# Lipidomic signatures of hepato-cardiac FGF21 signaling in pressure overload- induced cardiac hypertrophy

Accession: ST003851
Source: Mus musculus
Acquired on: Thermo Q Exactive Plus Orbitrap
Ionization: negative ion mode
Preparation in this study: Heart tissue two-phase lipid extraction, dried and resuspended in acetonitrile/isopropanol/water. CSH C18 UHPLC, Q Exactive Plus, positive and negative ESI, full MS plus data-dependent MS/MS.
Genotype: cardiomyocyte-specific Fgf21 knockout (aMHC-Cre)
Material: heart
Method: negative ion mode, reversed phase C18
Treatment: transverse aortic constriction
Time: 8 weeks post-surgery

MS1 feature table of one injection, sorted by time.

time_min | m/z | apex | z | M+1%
18.99 | 226.119 | 1.1e5 | - | -
18.99 | 229.119 | 1.1e5 | - | -
18.99 | 463.023 | 1.1e5 | - | -
18.99 | 367.004 | 1.1e5 | - | -
18.99 | 337.030 | 1.1e5 | - | -
18.99 | 207.113 | 1.0e5 | - | -
18.99 | 281.026 | 9.9e4 | - | -
18.99 | 188.997 | 9.3e4 | - | -
18.99 | 209.004 | 8.9e4 | - | -
18.99 | 174.998 | 8.7e4 | - | -
18.99 | 255.026 | 8.6e4 | - | -
18.99 | 153.066 | 8.5e4 | - | -
18.99 | 227.103 | 8.4e4 | - | -
18.99 | 334.998 | 8.4e4 | - | -
18.99 | 171.006 | 8.3e4 | - | -
18.99 | 231.005 | 8.3e4 | - | -
18.99 | 215.103 | 7.8e4 | - | -
18.99 | 223.019 | 7.7e4 | - | -
18.99 | 183.077 | 7.6e4 | - | -
18.99 | 210.124 | 7.5e4 | - | -
18.99 | 219.005 | 7.2e4 | - | -
18.99 | 233.129 | 6.9e4 | - | -
18.99 | 443.017 | 6.7e4 | - | -
18.99 | 228.135 | 6.6e4 | - | -
18.99 | 164.996 | 6.5e4 | - | -
18.99 | 277.011 | 6.1e4 | - | -
18.99 | 253.010 | 6.1e4 | - | -
19.00 | 170.832 | 3.7e5 | - | -
19.00 | 197.851 | 3.0e5 | - | -
19.00 | 184.097 | 2.6e5 | - | -
19.00 | 168.835 | 2.3e5 | - | -
19.00 | 195.854 | 2.3e5 | - | -
19.00 | 206.972 | 2.2e5 | - | -
19.00 | 158.911 | 2.1e5 | - | -
19.00 | 281.162 | 1.9e5 | - | -
19.00 | 188.092 | 1.8e5 | - | -
19.00 | 172.829 | 1.8e5 | - | -
19.00 | 167.877 | 1.7e5 | - | -
19.00 | 160.910 | 1.6e5 | - | -
19.00 | 247.109 | 1.6e5 | - | -
19.00 | 170.986 | 1.4e5 | - | -
19.00 | 209.093 | 1.4e5 | - | -
19.00 | 241.119 | 1.4e5 | - | -
19.00 | 221.024 | 1.2e5 | - | -
19.00 | 200.103 | 1.1e5 | - | -
19.00 | 173.045 | 9.9e4 | - | -
19.00 | 404.105 | 9.0e4 | - | -
19.00 | 240.135 | 8.6e4 | - | -
19.00 | 295.178 | 8.5e4 | - | -
19.00 | 257.005 | 7.9e4 | - | -
19.00 | 152.996 | 7.1e4 | - | -
19.00 | 183.113 | 7.0e4 | - | -
19.00 | 182.987 | 6.9e4 | - | -
19.00 | 301.012 | 6.9e4 | - | -
19.00 | 202.108 | 6.8e4 | - | -
19.00 | 197.092 | 6.5e4 | - | -
19.00 | 243.135 | 6.0e4 | - | -
19.01 | 859.589 | 2.4e5 | - | -
19.01 | 199.108 | 1.7e5 | - | -
19.01 | 235.109 | 1.5e5 | - | -
19.01 | 206.129 | 1.4e5 | - | -
19.01 | 280.167 | 1.2e5 | - | -
19.01 | 169.097 | 1.2e5 | - | -
19.01 | 223.108 | 1.1e5 | - | -
19.01 | 249.978 | 9.5e4 | - | -
19.01 | 230.114 | 9.0e4 | - | -
19.01 | 269.151 | 8.9e4 | - | -
19.01 | 341.110 | 8.0e4 | - | -
19.01 | 172.060 | 7.5e4 | - | -
19.01 | 216.087 | 7.3e4 | - | -
19.01 | 170.081 | 7.0e4 | - | -
19.01 | 208.109 | 6.5e4 | - | -
19.01 | 223.120 | 6.4e4 | - | -
19.02 | 227.140 | 1.6e5 | - | -
19.02 | 251.140 | 1.3e5 | - | -
19.02 | 182.093 | 1.2e5 | - | -
19.02 | 255.135 | 9.6e4 | - | -
19.02 | 224.104 | 7.9e4 | - | -
19.02 | 237.124 | 7.6e4 | - | -
19.02 | 185.092 | 7.5e4 | - | -
19.02 | 246.125 | 7.5e4 | - | -
19.02 | 166.050 | 6.7e4 | - | -
19.02 | 306.183 | 6.2e4 | - | -
19.02 | 253.156 | 6.1e4 | - | -
19.03 | 213.124 | 1.7e5 | - | -
19.03 | 225.124 | 1.2e5 | - | -
19.03 | 234.125 | 8.9e4 | - | -
19.03 | 264.136 | 8.5e4 | - | -
19.03 | 238.120 | 7.9e4 | - | -
19.03 | 395.246 | 7.7e4 | - | -
19.03 | 296.126 | 7.0e4 | - | -
19.03 | 214.119 | 6.2e4 | - | -
19.04 | 248.961 | 1.5e5 | - | -
19.04 | 267.135 | 1.1e5 | - | -
19.04 | 242.115 | 9.2e4 | - | -
19.04 | 211.108 | 8.5e4 | - | -
19.04 | 175.050 | 7.2e4 | - | -
19.04 | 316.948 | 6.4e4 | - | -
19.06 | 158.892 | 3.5e5 | - | -
19.06 | 249.125 | 1.1e5 | - | -
